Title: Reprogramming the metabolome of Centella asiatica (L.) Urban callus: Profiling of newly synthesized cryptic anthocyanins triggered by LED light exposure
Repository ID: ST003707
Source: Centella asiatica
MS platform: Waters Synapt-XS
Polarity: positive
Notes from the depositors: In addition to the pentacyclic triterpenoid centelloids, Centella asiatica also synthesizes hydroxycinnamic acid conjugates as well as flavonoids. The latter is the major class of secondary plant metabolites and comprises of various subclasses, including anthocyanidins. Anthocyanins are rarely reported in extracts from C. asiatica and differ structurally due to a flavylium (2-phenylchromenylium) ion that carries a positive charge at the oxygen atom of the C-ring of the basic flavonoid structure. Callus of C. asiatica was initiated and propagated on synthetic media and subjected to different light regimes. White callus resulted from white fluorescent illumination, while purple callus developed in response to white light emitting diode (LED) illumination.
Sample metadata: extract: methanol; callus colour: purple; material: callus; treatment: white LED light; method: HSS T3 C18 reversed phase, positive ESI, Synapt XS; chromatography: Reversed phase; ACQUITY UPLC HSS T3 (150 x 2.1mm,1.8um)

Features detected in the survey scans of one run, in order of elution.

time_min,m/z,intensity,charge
2.82,309.057,2.5e2,-
2.82,471.158,2.0e2,-
2.83,415.107,3.3e2,1
2.83,436.710,2.2e2,-
2.84,446.189,2.9e2,-
2.85,325.148,3.6e2,-
2.85,246.165,2.6e2,-
2.85,444.193,2.4e2,-
2.86,325.141,3.5e2,-
2.86,341.139,2.8e2,-
2.86,471.154,2.8e2,-
2.86,308.042,2.3e2,-
2.86,241.175,2.2e2,-
2.87,461.159,3.9e2,-
2.87,424.103,3.7e2,-
2.87,324.158,2.5e2,-
2.87,180.103,5.2e2,-
2.87,163.074,4.2e2,-
2.88,471.144,3.4e2,-
2.88,280.116,2.2e2,-
2.88,183.094,1.9e2,-
2.88,461.152,4.4e2,-
2.88,201.106,3.9e2,-
2.88,444.196,3.6e2,-
2.89,440.214,2.1e2,-
2.89,369.055,5.2e2,-
2.90,436.208,4.6e2,2
2.90,395.147,3.3e2,-
2.90,340.139,3.2e2,-
2.90,332.654,2.5e2,-
2.90,445.196,2.3e2,2
2.90,340.228,3.8e2,-
2.90,369.061,3.8e2,-
2.90,309.055,3.2e2,-
2.90,185.058,2.4e2,-
2.90,425.113,2.0e2,-
2.90,442.192,1.9e2,-
2.90,241.180,1.8e2,-
2.91,220.102,2.1e2,-
2.91,309.127,2.0e2,-
2.91,258.145,2.5e2,-
2.91,369.068,2.1e2,-
2.91,308.050,2.1e2,-
2.92,308.045,2.0e2,-
2.94,224.150,1.9e2,-
2.94,241.177,2.7e2,-
2.94,280.122,2.6e2,-
2.96,205.083,3.1e2,-
2.96,309.054,2.0e2,-
2.97,214.093,1.9e2,-
2.98,246.163,2.4e2,-
2.98,158.017,2.6e2,-
2.98,226.175,2.6e2,-
2.98,246.168,2.5e2,-
2.98,214.091,2.2e2,-
2.99,263.093,5.6e2,-
2.99,187.143,2.2e2,-
3.00,224.147,2.2e2,-
3.00,237.105,3.2e2,-
3.00,226.169,3.0e2,-
3.01,224.144,1.9e2,-
3.02,171.164,2.5e2,-
3.03,279.188,1.9e2,-
3.04,201.105,3.2e2,-
3.05,183.002,2.3e2,-
3.05,352.113,2.0e2,-
3.06,280.083,4.8e2,-
3.06,207.063,3.0e2,-
3.06,191.016,2.8e2,-
3.06,279.180,1.8e2,-
3.07,155.095,2.9e2,-
3.08,281.092,2.4e2,-
3.08,352.106,2.3e2,-
3.08,251.128,2.3e2,-
3.08,235.081,1.8e2,-
3.08,237.108,4.5e2,-
3.09,265.119,4.5e2,-
3.09,235.139,2.1e2,-
3.13,214.091,2.6e2,-
3.13,185.001,1.8e2,-
3.14,214.085,1.9e2,-
3.15,201.107,2.0e2,-
3.20,280.118,2.0e2,-
3.20,279.183,2.1e2,-
3.21,224.146,3.2e2,-
3.22,158.016,2.5e2,-
3.22,231.102,2.2e2,-
3.23,233.134,2.5e2,-
3.23,221.111,4.2e2,-
3.24,183.001,3.0e2,-
3.27,280.120,2.8e2,-
3.27,226.151,1.8e2,-
3.28,224.147,2.4e2,-
3.30,310.119,2.4e2,-
3.31,280.123,2.0e2,-
3.32,209.147,2.8e2,-
3.32,299.017,2.6e2,-
3.33,289.997,3.4e2,-
3.33,171.164,2.4e2,-
3.33,291.005,2.1e2,-
3.34,299.010,2.8e2,-
3.35,280.126,2.4e2,-
3.36,183.004,3.0e2,-
3.38,158.017,2.8e2,-
3.38,182.999,2.9e2,-
3.39,224.148,2.5e2,-
3.39,280.120,2.4e2,-
3.41,171.167,1.8e2,-
3.42,280.115,1.9e2,-
3.43,158.975,3.9e2,-
3.43,438.157,2.8e2,-
3.43,366.163,2.6e2,-
3.45,190.124,2.5e2,-
3.46,166.063,2.0e2,-
3.48,284.126,5.5e2,-
3.49,179.083,1.8e2,-
3.49,373.213,2.6e2,-
3.49,187.126,2.6e2,-
3.50,427.209,2.0e2,-
3.50,189.142,4.3e2,-
3.50,276.170,3.2e2,-
3.50,484.218,3.0e2,-
3.50,286.166,2.8e2,-
3.50,423.259,2.7e2,-
3.50,289.073,2.3e2,-
3.50,310.117,2.1e2,-
3.50,432.234,2.0e2,-
3.51,234.115,4.5e2,-
3.51,255.120,3.6e2,-
3.51,393.222,2.6e2,-
3.51,376.159,1.8e2,-
3.51,298.140,4.0e2,1
3.51,484.207,3.3e2,-
3.51,230.133,3.0e2,-
3.51,375.144,2.3e2,-
3.51,371.273,3.3e2,-
3.51,355.235,2.2e2,-
3.52,194.141,2.6e2,-
3.52,182.047,1.8e2,-
3.52,185.003,2.4e2,-
3.54,195.130,3.6e2,-
3.54,194.143,3.0e2,-
3.56,375.144,2.2e2,-
3.57,371.264,2.0e2,-
3.57,375.149,2.1e2,-
3.58,371.280,2.1e2,-
3.58,194.140,1.9e2,-
3.60,183.001,5.2e2,-
3.60,201.024,2.0e2,-
3.61,252.094,3.8e2,-
3.62,280.120,2.4e2,-
3.63,219.040,1.9e2,-
3.69,226.171,1.8e2,-
3.72,224.148,3.0e2,-
3.73,224.097,1.9e2,-
3.73,201.026,1.9e2,-
3.74,280.126,1.8e2,-
3.75,158.976,3.5e2,-
3.75,224.142,2.0e2,-
3.76,187.143,1.8e2,-
3.77,219.039,1.8e2,-
3.77,158.016,2.9e2,-
3.78,185.002,2.4e2,-
3.78,171.165,2.5e2,-
3.79,224.096,2.0e2,-
3.80,224.148,2.1e2,-
3.81,187.141,1.8e2,-
3.81,201.025,1.9e2,-
3.84,158.015,2.9e2,-
3.87,252.093,3.8e2,-
3.88,224.094,2.4e2,-
3.88,201.026,1.8e2,-
3.89,280.122,2.8e2,-
3.89,279.183,2.1e2,-
3.89,201.022,2.0e2,-
3.89,254.182,1.8e2,-
3.89,141.970,1.8e2,-
3.89,185.001,2.5e2,-
3.91,280.117,1.9e2,-
3.93,158.015,2.7e2,-
3.95,279.187,1.8e2,-
3.96,200.007,1.8e2,-
3.98,315.141,2.2e2,-
3.99,280.119,1.9e2,-
3.99,183.001,5.1e2,-
4.00,224.144,2.0e2,-
4.02,315.148,2.8e2,-
4.06,176.989,1.9e2,-
4.06,174.143,1.9e2,-
4.09,224.148,2.9e2,-
4.09,171.164,2.5e2,-
4.12,315.145,2.2e2,-
4.13,185.004,2.0e2,-
4.14,171.163,2.6e2,-
4.17,226.175,4.8e2,-
4.17,183.001,4.0e2,-
4.19,186.970,1.8e2,-
4.24,258.167,3.1e2,-
4.25,171.162,2.2e2,-
4.27,158.975,4.9e2,-
4.29,187.143,2.0e2,-
4.30,310.083,1.9e2,-
4.31,280.118,2.2e2,-
4.32,171.165,2.7e2,-
4.33,166.099,1.8e2,-
4.33,254.184,5.6e2,-
4.35,155.095,3.7e2,-
4.36,280.123,2.4e2,-
4.37,315.144,1.8e2,-
4.40,354.308,1.8e2,-
4.43,375.144,1.9e2,-
4.43,224.147,3.1e2,-
4.44,432.235,2.2e2,-
4.45,171.166,2.8e2,-
4.47,171.162,2.2e2,-
4.47,194.137,5.1e2,-
4.49,191.008,1.8e2,-
4.49,315.145,2.4e2,-
4.50,224.148,3.2e2,-
4.52,183.001,3.5e2,-
4.53,280.120,3.5e2,-
4.54,158.016,3.8e2,-
4.54,270.179,2.7e2,-
4.54,252.164,2.2e2,-
4.55,171.165,2.6e2,-
4.55,200.005,3.7e2,-
4.56,213.103,2.1e2,-
4.57,310.086,1.9e2,-
4.57,213.107,3.1e2,-
4.59,224.147,3.6e2,-
4.59,226.138,2.0e2,-
4.60,270.177,4.0e2,-
4.60,213.104,3.6e2,-
4.60,252.169,2.4e2,-
4.62,253.148,2.7e2,-
4.65,183.002,3.2e2,-
4.67,187.141,2.0e2,-
4.67,200.003,3.5e2,-
4.67,249.082,3.3e2,-
4.69,375.143,3.0e2,-
4.70,318.116,1.8e2,-
4.71,611.229,3.2e2,-
4.72,259.152,3.9e2,-
4.73,231.071,3.4e2,-
4.73,333.086,2.5e2,-
4.73,356.185,2.0e2,-
4.73,611.248,1.9e2,1
4.74,249.081,4.9e2,-
4.75,275.136,2.5e2,-
4.76,231.068,2.4e2,-
4.76,280.122,3.1e2,-
4.77,158.016,3.7e2,-
4.78,200.006,2.9e2,-
4.78,171.165,2.5e2,-
4.80,286.102,2.2e2,-
4.80,280.118,2.7e2,-
4.81,247.146,3.3e2,-
4.82,286.097,2.5e2,-
4.82,280.127,2.1e2,-
4.82,418.241,1.8e2,-
4.83,194.139,3.2e2,-
4.84,196.132,2.5e2,-
4.84,207.132,3.4e2,-
4.84,520.254,1.8e2,-
4.84,372.274,5.4e2,-
4.85,280.120,1.9e2,-
4.88,312.156,2.1e2,-
4.89,280.116,1.8e2,-
4.89,194.142,4.4e2,-
4.89,364.197,2.3e2,-
4.90,251.172,5.5e2,-
4.90,183.004,2.2e2,-
4.91,200.005,3.2e2,-
4.92,372.272,3.1e2,-
4.93,187.141,1.8e2,-
4.94,200.002,2.3e2,-
4.94,224.152,2.1e2,-
4.94,158.017,2.7e2,-
4.95,504.206,2.7e2,-
4.97,256.188,3.3e2,-
4.98,372.276,3.6e2,-
4.99,194.138,4.2e2,-
5.00,418.248,2.9e2,-
5.00,228.067,1.8e2,-
5.00,251.172,2.1e2,-
5.00,171.165,2.0e2,-
5.02,275.132,5.0e2,-
5.02,284.149,2.0e2,-
5.03,347.172,1.8e2,-
5.04,224.148,3.0e2,-
5.04,504.207,2.5e2,-
5.04,279.184,1.8e2,-
5.05,382.144,2.1e2,-
5.06,347.177,4.0e2,-
5.06,200.004,3.3e2,-
5.06,183.001,2.5e2,-
5.06,472.188,2.2e2,-
5.08,255.183,2.4e2,-
5.09,279.183,2.3e2,-
5.09,194.135,3.2e2,-
5.10,281.174,4.2e2,-
5.10,158.016,3.4e2,-
5.10,224.147,3.0e2,-
5.10,183.005,2.3e2,-
5.10,187.143,2.2e2,-
5.10,382.154,1.8e2,-
5.14,347.174,2.2e2,-
5.16,200.004,3.6e2,-
5.17,202.126,3.0e2,-
5.18,183.000,2.6e2,-
5.18,348.206,1.9e2,-
5.21,221.112,1.8e2,-
5.22,191.011,2.3e2,-
5.22,183.004,2.4e2,-
5.22,187.147,1.8e2,-
5.23,194.135,3.4e2,-
5.23,224.148,3.3e2,-
5.24,191.012,2.2e2,-
5.25,182.998,2.3e2,-
5.27,171.165,2.8e2,-
5.27,366.203,2.7e2,-
5.28,200.006,4.2e2,-
5.28,183.000,2.1e2,-
5.28,254.184,3.2e2,-
5.28,187.144,2.0e2,-
5.29,298.141,4.8e2,-
5.30,280.114,2.5e2,-
5.31,280.120,3.5e2,-
5.31,291.674,3.3e2,-
5.31,183.002,2.6e2,-
5.32,311.152,5.5e2,-
5.33,282.144,4.7e2,-
5.36,191.009,2.3e2,-
5.37,280.119,2.7e2,-
5.38,166.104,2.0e2,-
5.39,183.000,2.2e2,-
5.40,174.141,2.0e2,-
5.41,171.163,2.8e2,-
5.42,279.180,2.1e2,-
5.42,280.120,3.0e2,-
5.42,166.101,2.0e2,-
5.44,323.156,2.3e2,-
5.44,158.978,2.8e2,-
5.45,423.235,3.5e2,-
5.46,243.102,3.6e2,-
5.47,247.185,3.2e2,-
5.47,191.007,2.3e2,-
5.47,190.125,2.0e2,-
5.48,322.147,2.2e2,-
5.48,347.123,1.8e2,-
5.49,171.164,3.5e2,-
5.49,227.122,2.6e2,-
5.50,215.121,2.2e2,-
5.51,183.003,1.9e2,-
5.52,255.166,2.6e2,-
5.53,183.000,2.0e2,-
5.53,170.115,5.4e2,-
5.53,328.163,2.4e2,-
5.54,401.272,4.1e2,-
5.54,312.186,1.8e2,-
5.55,200.006,4.5e2,-
5.55,316.114,2.5e2,-
5.55,381.180,2.1e2,-
5.56,476.223,2.2e2,-
5.57,219.155,2.0e2,-
5.57,403.209,2.3e2,-
5.57,354.317,2.1e2,-
5.58,171.166,3.1e2,-
5.58,401.268,2.3e2,-
5.58,183.003,2.0e2,-
5.58,313.116,2.2e2,-
5.58,308.159,5.4e2,-
5.58,322.214,3.3e2,-
5.58,280.117,2.4e2,-
5.59,403.222,2.4e2,-
5.60,354.310,2.0e2,-
5.60,280.123,2.6e2,-
5.60,366.208,2.4e2,-
5.60,174.143,1.9e2,-
5.61,191.011,2.1e2,-
5.62,391.118,2.0e2,-
5.62,442.186,2.5e2,-
5.62,381.227,2.4e2,-
5.63,322.221,1.8e2,-
5.63,194.138,1.8e2,-
5.64,171.163,3.5e2,-
5.64,191.008,1.8e2,-
5.64,476.232,3.9e2,-
5.66,224.148,3.4e2,-
5.66,442.174,3.0e2,-
5.66,391.118,1.9e2,-
5.66,391.125,2.2e2,-
5.66,256.156,2.0e2,-
5.67,313.167,3.1e2,-
5.67,158.017,2.8e2,-
5.68,203.157,2.6e2,-
5.69,457.182,3.0e2,1
5.69,187.143,2.2e2,-
5.69,194.131,2.2e2,-
5.70,200.004,2.6e2,-
